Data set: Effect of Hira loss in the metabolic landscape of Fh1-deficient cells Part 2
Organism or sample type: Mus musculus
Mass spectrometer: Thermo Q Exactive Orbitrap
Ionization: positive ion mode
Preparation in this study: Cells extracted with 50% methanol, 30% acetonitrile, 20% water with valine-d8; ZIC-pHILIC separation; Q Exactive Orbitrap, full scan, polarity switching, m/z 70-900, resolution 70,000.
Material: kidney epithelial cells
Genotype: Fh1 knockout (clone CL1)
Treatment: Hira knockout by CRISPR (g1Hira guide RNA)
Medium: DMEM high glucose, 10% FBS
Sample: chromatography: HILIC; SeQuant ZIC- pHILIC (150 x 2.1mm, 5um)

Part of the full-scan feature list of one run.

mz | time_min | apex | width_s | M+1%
234.840 | 18.21 | 3.2e5 | 9 | -
278.830 | 18.21 | 2.9e5 | 9 | -
622.726 | 18.21 | 2.6e5 | 9 | -
560.727 | 18.21 | 2.4e5 | 9 | -
368.958 | 18.21 | 2.2e5 | 20 | -
356.778 | 18.21 | 2.2e5 | 9 | -
378.786 | 18.21 | 1.9e5 | 8 | -
660.682 | 18.21 | 1.8e5 | 6 | -
582.708 | 18.21 | 1.7e5 | 6 | -
624.725 | 18.21 | 1.4e5 | 8 | -
302.809 | 18.21 | 1.3e5 | 9 | -
338.832 | 18.23 | 1.9e5 | 9 | -
476.744 | 18.23 | 1.9e5 | 8 | -
414.744 | 18.23 | 1.6e5 | 6 | -
498.726 | 18.23 | 1.3e5 | 8 | -
366.961 | 18.25 | 5.0e5 | 22 | -
245.115 | 18.25 | 3.1e5 | 15 | -
231.099 | 18.25 | 1.3e5 | 18 | -
198.923 | 18.27 | 2.3e5 | 16 | -
243.981 | 18.33 | 4.9e5 | 23 | -
421.173 | 18.33 | 1.9e5 | 33 | 27
232.040 | 18.36 | 3.7e5 | 28 | -
277.095 | 18.36 | 3.5e5 | 24 | -
441.188 | 18.36 | 2.1e5 | 34 | -
98.984 | 18.44 | 8.2e5 | 19 | -
203.223 | 18.44 | 3.4e5 | 118 | 18
157.170 | 18.46 | 2.7e5 | 122 | -
112.112 | 18.48 | 1.8e5 | 118 | -
372.830 | 18.50 | 1.9e5 | 20 | -
290.884 | 18.52 | 4.7e5 | 26 | -
334.874 | 18.57 | 2.1e5 | 28 | -
356.856 | 18.61 | 1.9e5 | 24 | -
234.918 | 18.63 | 5.2e5 | 47 | -
274.910 | 18.63 | 3.5e5 | 37 | -
318.900 | 18.63 | 1.5e5 | 32 | -
98.984 | 18.67 | 7.5e5 | 8 | -
180.904 | 18.74 | 2.0e5 | 47 | -
212.127 | 18.74 | 1.3e5 | 8 | -
111.117 | 18.76 | 7.9e5 | 148 | -
89.107 | 18.78 | 9.6e5 | 99 | -
